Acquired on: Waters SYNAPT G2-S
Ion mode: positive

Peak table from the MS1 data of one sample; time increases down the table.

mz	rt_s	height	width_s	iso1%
812.495	602	9.4e3	47	-
759.070	602	8.3e3	59	-
784.295	602	7.8e3	42	-
721.778	602	6.5e3	38	-
679.923	602	5.6e3	42	-
727.465	607	1.2e4	59	-
729.654	607	1.0e4	30	-
721.046	607	8.9e3	30	-
766.687	607	8.2e3	54	-
728.862	607	8.0e3	47	-
723.850	607	7.4e3	55	-
794.484	607	7.2e3	51	-
848.034	607	6.7e3	21	-
748.800	607	6.4e3	35	-
741.467	611	1.9e4	30	47
779.489	611	1.6e4	59	-
789.494	611	1.5e4	35	-
667.422	611	9.1e3	88	-
815.527	611	8.8e3	47	-
750.068	611	8.4e3	47	-
749.483	611	8.2e3	47	-
779.285	611	6.8e3	25	-
770.497	611	6.8e3	33	-
749.076	611	6.7e3	16	-
661.420	611	6.5e3	59	-
652.409	611	5.6e3	67	-
778.498	616	1.7e4	21	-
761.483	616	1.4e4	30	-
731.467	616	1.3e4	55	-
846.542	616	1.0e4	59	-
786.511	616	9.3e3	34	-
826.020	616	9.2e3	42	65
777.304	616	8.0e3	30	-
791.093	616	7.9e3	59	-
741.264	616	7.6e3	16	-
838.545	616	6.8e3	71	-
800.000	616	6.8e3	30	-
799.701	616	6.8e3	21	-
794.293	616	5.3e3	30	-
790.102	616	5.2e3	21	-
732.461	620	1.4e4	21	-
735.461	620	1.1e4	25	-
806.499	620	9.3e3	30	-
670.423	620	8.9e3	42	-
739.468	620	8.3e3	55	-
685.432	620	7.9e3	76	-
735.654	620	7.1e3	50	-
647.402	620	6.7e3	30	-
782.287	620	5.9e3	59	-
683.442	620	5.2e3	21	-
744.972	620	4.9e3	37	-
791.497	623	1.3e4	26	-
807.514	623	9.7e3	50	-
715.045	623	6.5e3	33	-
743.458	623	5.5e3	42	-
744.069	623	5.5e3	16	-
781.893	623	5.3e3	16	-
692.447	623	5.2e3	62	-
713.270	623	5.1e3	26	-
840.927	623	5.1e3	21	-
781.298	623	5.0e3	54	-
697.431	628	1.2e4	54	-
840.538	628	9.6e3	38	-
726.451	628	8.8e3	76	-
734.272	628	6.8e3	46	-
718.048	628	6.5e3	22	-
802.900	628	5.9e3	29	-
791.520	628	5.3e3	29	-
711.611	628	4.7e3	46	-
755.477	632	8.6e3	50	-
698.444	632	7.5e3	70	-
682.423	632	7.4e3	29	-
844.540	632	7.1e3	38	-
686.439	632	6.6e3	26	-
797.099	632	6.6e3	21	-
763.689	632	6.0e3	22	-
759.977	632	5.9e3	70	-
678.433	632	5.8e3	72	-
735.259	632	5.7e3	58	-
793.103	632	4.9e3	26	-
755.674	637	8.2e3	17	-
674.418	637	6.9e3	38	-
809.523	637	6.6e3	59	-
681.432	637	6.4e3	74	-
675.425	637	6.3e3	80	-
671.418	637	6.0e3	17	-
714.109	637	5.9e3	55	-
695.450	637	5.8e3	62	-
776.286	637	5.8e3	34	-
716.856	637	5.6e3	17	-
735.298	637	5.2e3	50	-
767.682	637	4.8e3	72	-
746.668	637	4.7e3	46	-
697.943	637	4.7e3	24	-
769.492	641	1.0e4	67	-
754.476	641	8.3e3	55	-
811.518	641	8.1e3	74	-
728.460	641	8.0e3	21	-
800.517	641	5.6e3	17	-
650.406	641	5.6e3	84	-
688.428	641	5.3e3	34	-
720.255	641	5.2e3	38	-
758.488	646	1.2e4	26	-
758.566	646	9.3e3	17	-
684.427	646	7.7e3	38	-
834.533	646	7.0e3	24	-
712.460	646	6.8e3	26	-
738.293	646	6.4e3	37	-
737.270	646	6.3e3	17	-
779.678	646	6.2e3	29	-
708.849	646	6.0e3	16	-
776.089	646	6.0e3	17	-
780.548	646	5.8e3	17	-
723.124	646	5.8e3	29	-
741.480	646	5.7e3	45	-
778.297	646	5.7e3	26	-
833.029	646	5.6e3	24	-
798.511	646	5.2e3	46	-
767.083	646	5.2e3	26	-
796.699	646	5.1e3	21	-
746.485	646	5.1e3	55	-
740.270	646	5.0e3	24	-
796.895	646	4.8e3	29	-
722.957	646	4.6e3	74	-
748.475	649	6.6e3	33	-
729.468	649	6.5e3	108	-
768.487	649	6.3e3	58	-
804.500	649	5.6e3	36	-
817.316	649	5.5e3	26	-
673.427	649	5.5e3	58	-
837.525	649	5.4e3	38	-
643.403	649	5.1e3	33	-
690.441	653	7.8e3	58	-
682.430	653	7.0e3	21	-
730.474	653	5.4e3	26	-
719.663	653	5.4e3	17	-
749.080	653	5.4e3	24	-
719.860	653	5.0e3	38	-
761.875	653	4.8e3	21	-
782.485	658	8.1e3	58	-
770.490	658	6.8e3	38	-
836.534	658	6.4e3	58	-
733.475	658	5.5e3	79	-
779.091	658	5.2e3	38	-
710.451	658	5.2e3	91	-
755.465	658	4.7e3	22	-
770.290	661	6.3e3	38	-
719.460	661	5.6e3	21	-
702.450	661	5.2e3	83	-
787.507	661	4.9e3	26	-
800.005	661	4.7e3	29	-
768.307	661	4.6e3	26	-
744.462	666	6.0e3	21	-
741.066	666	5.4e3	22	-
677.423	666	5.2e3	38	-
750.488	666	5.1e3	34	-
679.924	666	4.7e3	29	-
647.407	666	4.6e3	17	-
668.431	666	4.6e3	24	-
714.450	670	7.1e3	51	-
735.465	675	6.7e3	50	-
686.431	675	6.3e3	41	-
721.447	675	6.2e3	21	-
731.279	675	5.7e3	24	-
704.436	675	5.4e3	50	-
752.469	675	5.3e3	38	-
728.453	675	5.1e3	58	-
814.502	675	4.9e3	70	-
728.466	678	5.3e3	41	-
723.449	678	5.1e3	83	-
687.258	678	4.8e3	38	-
780.498	682	4.8e3	41	-
801.517	682	4.7e3	41	-
773.491	687	5.2e3	53	-
831.525	687	4.8e3	50	-
708.444	687	4.7e3	82	-
696.436	695	5.6e3	50	-
691.433	695	5.3e3	58	-
821.525	704	4.8e3	37	-
717.454	704	4.7e3	78	-
739.470	733	4.6e3	54	-
759.493	733	4.6e3	44	-
124.087	794	1.2e4	38	-
103.956	797	1.8e4	21	-
144.982	797	1.0e4	26	-
105.954	797	8.6e3	21	-
146.980	797	5.3e3	21	-
753.466	806	1.7e4	17	-
697.431	806	1.4e4	21	-
784.495	806	1.2e4	26	-
833.524	806	1.0e4	36	-
755.976	806	9.1e3	21	-
736.584	806	8.2e3	21	-
845.529	806	7.7e3	26	-
141.958	815	9.8e3	32	-
113.964	820	5.3e4	37	5
241.883	823	1.1e4	17	-
213.888	823	7.1e3	20	-
131.930	827	7.9e3	15	-
137.987	835	2.4e4	40	8
